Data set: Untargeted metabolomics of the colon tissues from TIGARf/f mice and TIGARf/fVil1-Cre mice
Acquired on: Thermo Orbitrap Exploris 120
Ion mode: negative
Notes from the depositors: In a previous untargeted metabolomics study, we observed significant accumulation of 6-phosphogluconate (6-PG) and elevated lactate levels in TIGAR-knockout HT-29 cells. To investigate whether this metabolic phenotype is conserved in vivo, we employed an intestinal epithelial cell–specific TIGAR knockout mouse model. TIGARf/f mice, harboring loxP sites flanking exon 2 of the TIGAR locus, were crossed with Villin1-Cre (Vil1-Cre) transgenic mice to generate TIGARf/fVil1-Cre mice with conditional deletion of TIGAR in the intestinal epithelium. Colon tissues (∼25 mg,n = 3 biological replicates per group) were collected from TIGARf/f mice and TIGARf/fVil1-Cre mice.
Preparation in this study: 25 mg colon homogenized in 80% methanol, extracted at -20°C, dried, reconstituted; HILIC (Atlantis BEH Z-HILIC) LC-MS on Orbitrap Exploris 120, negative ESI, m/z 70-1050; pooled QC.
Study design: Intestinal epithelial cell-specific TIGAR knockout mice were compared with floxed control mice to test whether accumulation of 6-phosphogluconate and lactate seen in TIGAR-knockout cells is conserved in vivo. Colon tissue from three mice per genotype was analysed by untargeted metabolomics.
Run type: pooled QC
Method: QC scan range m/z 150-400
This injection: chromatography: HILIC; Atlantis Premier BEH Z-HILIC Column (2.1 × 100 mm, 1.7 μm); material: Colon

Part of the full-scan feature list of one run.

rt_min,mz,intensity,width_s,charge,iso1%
9.47,210.9498,1.3e4,19,-,-
9.47,224.0278,1.1e4,42,-,-
9.47,308.8657,9.4e3,48,-,-
9.47,227.1653,8.1e3,23,-,-
9.47,244.1705,7.6e3,42,-,-
9.47,162.9137,7.4e3,33,-,-
9.47,355.1944,7.0e3,38,-,-
9.47,168.1031,5.6e3,33,-,-
9.47,208.9844,5.3e3,85,-,-
9.47,171.8313,5.2e3,20,-,-
9.47,219.8752,5.0e3,5,-,-
9.47,284.1138,4.1e3,5,-,-
9.47,235.9847,3.9e3,19,-,-
9.48,326.1875,2.6e4,47,-,-
9.48,171.8852,2.5e4,26,-,-
9.48,358.9456,1.5e4,29,-,-
9.48,276.1716,1.3e4,73,-,-
9.48,316.8902,1.3e4,36,-,-
9.48,217.8782,1.2e4,23,-,-
9.48,174.9545,1.2e4,51,-,-
9.48,182.1187,1.0e4,37,-,-
9.48,183.1028,9.0e3,28,-,-
9.48,257.1393,9.0e3,54,-,-
9.48,223.1340,8.7e3,39,-,-
9.48,247.0974,7.6e3,37,-,-
9.48,195.9297,7.4e3,31,-,-
9.48,338.9633,6.8e3,29,-,-
9.48,262.8831,6.4e3,35,-,-
9.48,255.2153,6.3e3,60,-,-
9.48,237.9164,5.3e3,27,-,-
9.48,325.3111,4.8e3,49,-,-
9.48,233.9478,4.1e3,12,-,-
9.48,280.1553,3.9e3,15,-,-
9.48,200.1291,3.7e3,5,-,-
9.49,225.9267,2.3e4,35,-,-
9.49,311.0247,1.1e4,74,-,-
9.49,215.8375,1.1e4,15,-,-
9.49,161.8845,9.0e3,27,-,-
9.49,221.8747,7.9e3,22,-,-
9.49,187.1339,6.4e3,43,-,-
9.49,171.0662,4.7e3,6,-,-
9.49,390.8528,3.9e3,6,-,-
9.56,155.0237,5.2e3,8,-,-
9.66,155.0238,4.4e3,4,-,-
9.78,155.0238,4.8e3,9,-,-
